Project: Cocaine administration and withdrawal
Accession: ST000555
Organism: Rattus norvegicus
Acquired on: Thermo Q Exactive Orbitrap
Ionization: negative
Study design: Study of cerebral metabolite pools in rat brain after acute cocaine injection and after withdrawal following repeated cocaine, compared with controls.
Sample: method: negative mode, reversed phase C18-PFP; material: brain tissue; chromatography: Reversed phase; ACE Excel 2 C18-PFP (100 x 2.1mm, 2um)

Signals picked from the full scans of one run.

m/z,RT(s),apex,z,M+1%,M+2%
499.6,348,7.2e3,-,-,-
265.2,348,6.8e3,-,-,-
123.0,348,5.8e3,-,-,-
459.4,348,3.7e4,-,-,-
890.4,348,2.9e4,-,-,-
719.7,348,2.4e4,-,-,-
875.8,348,2.2e4,-,-,-
518.5,348,2.1e4,1,49,-
313.3,348,2.0e4,-,-,-
415.4,348,1.8e4,-,-,-
708.6,348,1.8e4,-,-,-
974.2,348,1.8e4,1,32,-
616.2,348,1.6e4,-,-,-
475.4,348,1.4e4,-,-,-
501.5,348,1.4e4,-,-,-
657.4,348,1.4e4,-,-,-
293.3,348,1.3e4,-,-,-
688.4,348,1.3e4,-,-,-
699.6,348,1.2e4,-,-,-
808.2,348,1.2e4,-,-,-
416.4,348,9.9e3,-,-,-
763.6,348,9.8e3,1,59,-
862.2,348,8.3e3,-,-,-
768.5,348,7.2e3,-,-,-
217.1,348,7.2e3,-,-,-
280.5,348,3.5e4,-,-,-
819.2,348,2.5e4,-,-,-
838.5,348,1.9e4,-,-,-
865.5,348,1.9e4,-,-,-
829.2,348,1.8e4,1,73,-
171.2,348,1.7e4,-,-,-
949.8,348,1.6e4,-,-,-
637.9,348,1.5e4,-,-,-
943.0,348,1.5e4,-,-,-
822.4,348,1.4e4,-,-,-
955.9,348,1.2e4,-,-,-
400.9,348,1.2e4,-,-,-
957.8,348,1.1e4,-,-,-
781.3,348,1.0e4,-,-,-
608.0,348,1.0e4,-,-,-
